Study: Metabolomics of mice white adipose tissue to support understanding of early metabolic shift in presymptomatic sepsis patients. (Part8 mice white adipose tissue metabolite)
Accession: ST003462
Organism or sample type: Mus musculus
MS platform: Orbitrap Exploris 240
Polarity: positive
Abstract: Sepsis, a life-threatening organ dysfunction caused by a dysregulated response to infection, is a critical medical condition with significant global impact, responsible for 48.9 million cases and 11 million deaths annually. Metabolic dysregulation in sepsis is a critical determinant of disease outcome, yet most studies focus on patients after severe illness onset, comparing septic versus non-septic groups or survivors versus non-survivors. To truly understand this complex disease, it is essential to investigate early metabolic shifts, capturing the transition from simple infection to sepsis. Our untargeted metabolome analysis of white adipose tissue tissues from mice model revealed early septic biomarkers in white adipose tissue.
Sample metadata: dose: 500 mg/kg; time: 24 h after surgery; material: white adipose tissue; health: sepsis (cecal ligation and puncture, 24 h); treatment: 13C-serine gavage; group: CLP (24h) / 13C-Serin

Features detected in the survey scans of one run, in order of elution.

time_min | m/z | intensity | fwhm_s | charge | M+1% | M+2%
7.71 | 183.102 | 2.2e5 | 9 | - | - | -
7.72 | 183.138 | 2.7e5 | 3 | - | - | -
7.72 | 104.963 | 2.3e5 | 8 | - | - | -
7.73 | 251.128 | 1.2e6 | 3 | - | - | -
7.73 | 339.054 | 9.6e5 | 4 | - | - | -
7.73 | 233.117 | 9.5e5 | 4 | - | - | -
7.73 | 200.165 | 5.6e5 | 3 | - | - | -
7.73 | 123.117 | 2.5e5 | 34 | - | - | -
7.73 | 259.190 | 2.4e5 | 7 | - | - | -
7.74 | 495.224 | 1.2e6 | 3 | - | - | -
7.74 | 378.212 | 1.1e6 | 3 | - | - | -
7.74 | 297.046 | 5.0e5 | 3 | - | - | -
7.74 | 300.061 | 5.0e5 | 3 | - | - | -
7.74 | 281.051 | 3.6e5 | 4 | - | - | -
7.74 | 235.169 | 2.9e5 | 15 | - | - | -
7.75 | 113.060 | 8.5e5 | 5 | - | - | -
7.75 | 304.175 | 7.4e5 | 3 | - | - | -
7.75 | 199.181 | 4.8e5 | 3 | - | - | -
7.75 | 139.112 | 2.5e5 | 6 | - | - | -
7.76 | 298.178 | 1.4e6 | 3 | - | - | -
7.76 | 177.055 | 1.3e6 | 3 | - | - | -
7.76 | 135.080 | 1.3e6 | 3 | - | - | -
7.76 | 242.212 | 1.1e6 | 3 | - | - | -
7.76 | 227.212 | 8.0e5 | 3 | - | - | -
7.76 | 95.085 | 7.0e5 | 5 | - | - | -
7.76 | 235.133 | 5.1e5 | 10 | - | - | -
7.76 | 97.101 | 4.6e5 | 4 | - | - | -
7.76 | 246.222 | 4.0e5 | 3 | - | - | -
7.76 | 151.148 | 3.9e5 | 3 | - | - | -
7.78 | 109.101 | 1.3e6 | 4 | - | - | -
7.78 | 203.086 | 5.1e5 | 8 | - | - | -
7.78 | 314.850 | 3.9e5 | 75 | - | - | -
7.78 | 119.085 | 2.8e5 | 3 | - | - | -
7.79 | 255.159 | 5.7e5 | 5 | - | - | -
7.80 | 241.178 | 5.7e5 | 3 | - | - | -
7.80 | 304.894 | 4.2e5 | 79 | - | - | -
7.80 | 195.138 | 4.1e5 | 7 | - | - | -
7.80 | 617.356 | 3.8e5 | 4 | - | - | -
7.81 | 217.143 | 2.7e5 | 5 | - | - | -
7.81 | 123.080 | 2.3e5 | 24 | - | - | -
7.81 | 221.154 | 2.0e5 | 14 | - | - | -
7.82 | 346.222 | 6.9e5 | 3 | - | - | -
7.82 | 191.164 | 6.4e5 | 3 | - | - | -
7.82 | 249.149 | 6.2e5 | 7 | - | - | -
7.82 | 219.138 | 4.7e5 | 4 | - | - | -
7.83 | 264.055 | 1.3e6 | 3 | - | - | -
7.83 | 265.053 | 1.1e6 | 3 | - | - | -
7.83 | 207.032 | 9.9e5 | 2 | - | - | -
7.83 | 239.059 | 7.4e5 | 2 | - | - | -
7.83 | 279.030 | 5.3e5 | 3 | - | - | -
7.83 | 215.164 | 4.4e5 | 5 | - | - | -
7.83 | 203.081 | 1.6e5 | 8 | - | - | -
7.84 | 240.196 | 5.9e5 | 2 | - | - | -
7.84 | 201.148 | 3.3e5 | 3 | - | - | -
7.84 | 183.138 | 2.8e5 | 7 | - | - | -
7.84 | 226.951 | 2.0e5 | 48 | - | - | -
7.85 | 265.104 | 9.8e5 | 3 | - | - | -
7.85 | 170.154 | 7.5e5 | 3 | - | - | -
7.85 | 237.157 | 6.7e5 | 3 | - | - | -
7.85 | 308.170 | 5.7e5 | 3 | - | - | -
7.85 | 241.141 | 5.4e5 | 3 | - | - | -
7.86 | 442.337 | 1.1e6 | 5 | - | - | -
7.86 | 317.243 | 7.1e5 | 3 | - | - | -
7.86 | 81.070 | 4.5e5 | 9 | - | - | -
7.86 | 237.147 | 3.5e5 | 5 | - | - | -
7.86 | 102.091 | 3.3e5 | 3 | - | - | -
7.86 | 137.132 | 2.7e5 | 3 | - | - | -
7.86 | 185.154 | 2.4e5 | 3 | - | - | -
7.86 | 100.076 | 2.3e5 | 17 | - | - | -
7.87 | 153.127 | 1.8e5 | 13 | - | - | -
7.87 | 196.170 | 1.6e5 | 57 | - | - | -
7.87 | 135.117 | 1.3e5 | 9 | - | - | -
7.89 | 534.254 | 1.0e6 | 3 | - | - | -
7.89 | 348.990 | 5.8e5 | 3 | - | - | -
7.89 | 350.987 | 5.4e5 | 3 | - | - | -
7.89 | 98.984 | 5.0e5 | 3 | - | - | -
7.89 | 176.989 | 5.0e5 | 3 | - | - | -
7.89 | 254.994 | 4.5e5 | 3 | - | - | -
7.89 | 268.238 | 2.7e5 | 3 | - | - | -
7.89 | 167.143 | 1.3e5 | 3 | - | - | -
7.90 | 392.228 | 4.8e5 | 3 | - | - | -
7.90 | 244.206 | 3.9e5 | 3 | - | - | -
7.90 | 358.050 | 2.1e5 | 3 | - | - | -
7.90 | 450.825 | 1.8e5 | 57 | - | - | -
7.91 | 382.837 | 2.5e5 | 61 | - | - | -
7.91 | 116.107 | 1.9e5 | 56 | - | - | -
7.92 | 308.186 | 5.0e5 | 3 | - | - | -
7.92 | 315.264 | 2.1e5 | 3 | - | - | -
7.92 | 253.143 | 1.7e5 | 5 | - | - | -
7.92 | 357.049 | 1.6e5 | 6 | - | - | -
7.93 | 197.154 | 3.7e5 | 19 | - | - | -
7.93 | 301.041 | 2.6e5 | 3 | - | - | -
7.93 | 210.185 | 2.4e5 | 3 | - | - | -
7.93 | 179.143 | 2.0e5 | 17 | - | - | -
7.94 | 202.180 | 8.2e5 | 3 | - | - | -
7.94 | 242.211 | 4.9e5 | 3 | - | - | -
7.94 | 247.130 | 4.6e5 | 3 | - | - | -
7.94 | 90.977 | 3.8e5 | 77 | - | - | -
7.94 | 242.175 | 3.5e5 | 3 | - | - | -
7.94 | 169.086 | 2.0e5 | 57 | - | - | -
